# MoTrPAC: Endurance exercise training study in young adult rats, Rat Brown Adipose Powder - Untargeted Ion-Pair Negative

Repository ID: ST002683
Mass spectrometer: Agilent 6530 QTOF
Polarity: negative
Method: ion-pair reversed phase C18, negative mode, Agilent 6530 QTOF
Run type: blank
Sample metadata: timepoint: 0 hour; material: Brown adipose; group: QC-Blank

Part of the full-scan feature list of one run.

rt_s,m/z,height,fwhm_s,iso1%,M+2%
87,661.034,2.3e3,10,-,-
87,384.148,2.1e3,15,-,-
87,358.966,1.9e3,27,-,-
87,703.019,1.7e3,7,-,-
88,540.010,2.1e3,7,-,-
88,574.999,2.0e3,6,-,-
88,737.015,1.5e3,10,-,-
88,652.928,1.5e3,8,-,-
88,376.984,1.5e3,7,-,-
89,245.034,3.0e3,45,-,-
89,542.961,2.1e3,7,-,-
89,466.970,1.9e3,19,-,-
89,396.958,1.8e3,5,-,-
89,446.904,1.5e3,5,-,-
89,672.980,1.5e3,10,-,-
90,616.929,3.1e3,6,32,-
90,612.911,2.0e3,7,-,-
90,127.002,1.8e3,16,-,-
90,237.950,1.8e3,45,-,-
90,636.901,1.7e3,6,-,-
90,620.926,1.7e3,8,-,-
90,610.915,1.5e3,8,-,-
90,722.968,1.5e3,9,-,-
90,460.949,1.5e3,8,-,-
90,448.996,1.5e3,13,-,-
91,573.006,2.3e3,9,-,-
92,378.982,1.9e3,12,-,-
92,756.955,1.9e3,6,-,-
92,564.986,1.8e3,11,-,-
92,758.937,1.5e3,4,-,-
93,534.926,3.4e3,12,-,-
93,716.935,2.4e3,9,-,-
93,366.994,1.9e3,16,-,-
93,563.992,1.5e3,7,-,-
93,780.949,1.5e3,8,-,-
94,442.974,2.1e3,16,-,-
94,578.933,2.1e3,21,-,-
94,432.954,1.9e3,20,-,-
94,738.957,1.8e3,10,-,-
94,630.872,1.6e3,10,-,-
